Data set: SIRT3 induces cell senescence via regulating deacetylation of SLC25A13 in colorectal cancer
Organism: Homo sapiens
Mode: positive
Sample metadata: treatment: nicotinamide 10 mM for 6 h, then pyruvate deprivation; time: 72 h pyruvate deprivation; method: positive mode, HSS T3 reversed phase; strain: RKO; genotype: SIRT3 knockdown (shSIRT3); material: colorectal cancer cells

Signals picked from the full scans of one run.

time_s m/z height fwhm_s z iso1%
122 127.0498 6.1e5 35 - -
122 173.0912 5.3e5 9 - -
122 100.0215 4.5e5 6 - -
122 349.0525 4.2e5 13 - -
122 156.1012 3.7e5 45 - -
122 185.0912 3.4e5 27 - -
123 103.0389 3.1e6 58 - -
123 277.1016 2.3e6 5 - -
123 141.0651 1.4e6 7 - -
123 151.0739 8.6e5 4 - -
123 135.9448 6.3e5 12 - -
123 95.0605 3.3e5 36 - -
123 167.0808 3.2e5 29 - -
123 146.0263 2.4e6 7 - -
123 217.0672 2.1e6 9 - -
123 160.1324 1.4e6 7 - -
123 113.0207 1.3e6 9 - -
123 330.0921 6.7e5 9 - -
123 83.0494 6.5e5 31 - -
123 118.9423 5.3e5 12 - -
123 119.0852 5.1e5 9 - -
123 189.9550 4.6e5 13 - -
123 413.5867 4.3e5 11 - -
123 246.1072 3.6e5 4 - -
123 151.0959 3.1e5 24 - -
124 112.0503 5.5e6 5 - -
124 81.0702 5.1e6 19 - -
124 85.0286 3.6e6 72 - -
124 137.1318 2.4e6 42 1 14
124 167.0919 1.3e6 6 - -
124 608.0855 1.2e6 14 - -
124 101.0233 1.2e6 72 - -
124 175.0349 3.9e5 13 - -
124 281.2460 3.7e5 9 - -
124 166.0493 3.3e5 51 - -
124 161.0437 3.2e5 7 - -
124 126.0910 3.1e5 24 - -
125 207.9654 1.6e6 16 - -
125 93.0547 1.5e6 236 - -
125 190.9627 9.1e5 10 - -
125 131.0333 8.6e5 14 - -
125 219.0964 7.5e5 8 - -
125 163.0592 5.1e5 28 - -
125 143.1061 4.5e5 29 - -
125 157.1216 4.2e5 28 - -
125 331.9570 3.2e5 14 - -
126 153.0399 4.8e6 5 - -
126 104.0528 3.0e6 8 - -
126 413.0853 1.3e6 24 - -
126 279.9861 7.1e5 10 - -
126 146.0915 6.6e5 4 - -
126 160.0595 6.3e5 4 - -
126 161.9602 4.3e5 16 - -
126 492.0497 3.6e5 9 - -
126 177.9916 3.1e5 10 - -
127 108.0443 1.4e6 35 - -
127 193.0010 7.4e5 12 - -
127 111.0551 6.4e5 31 - -
127 192.0858 5.9e5 14 - -
127 160.0960 5.3e5 50 - -
127 129.1269 5.0e5 36 - -
127 151.9760 4.1e5 15 - -
127 94.0652 4.0e5 8 - -
127 195.1218 3.8e5 38 - -
127 164.0909 3.8e5 9 - -
127 326.0450 3.3e5 7 - -
127 186.1116 3.1e5 14 - -
128 233.9809 2.7e6 12 - -
128 126.0545 2.0e6 9 - -
128 137.0584 1.7e6 4 - -
128 283.2616 1.3e6 382 - -
128 174.9904 8.8e5 12 - -
128 251.9912 8.7e5 10 - -
128 498.0719 7.3e5 14 - -
128 201.0512 6.4e5 10 - -
128 205.9862 5.6e5 8 - -
128 119.0340 5.0e5 12 - -
128 299.1083 4.8e5 23 - -
128 481.1200 4.2e5 5 - -
129 124.0389 3.1e6 6 - -
129 475.1061 7.6e5 10 - -
129 346.0076 6.2e5 13 - -
129 152.0441 1.0e6 10 - -
129 759.1331 5.9e5 4 - -
129 301.9815 5.5e5 15 - -
129 154.0494 5.5e5 9 - -
129 257.2461 4.7e5 11 - -
130 189.1224 3.0e6 7 - -
130 454.1530 2.0e6 6 1 7
130 627.1405 1.7e6 8 - -
130 230.9813 6.1e5 9 - -
130 136.0750 5.6e5 39 - -
130 169.0964 3.9e5 36 - -
131 104.0527 5.0e6 5 - -
131 304.1011 1.8e6 7 - -
131 108.0443 1.1e6 5 - -
131 96.8412 8.4e5 3 - -
131 197.1135 5.2e5 5 - -
132 124.0389 4.4e6 3 - -
132 110.0347 3.5e6 8 - -
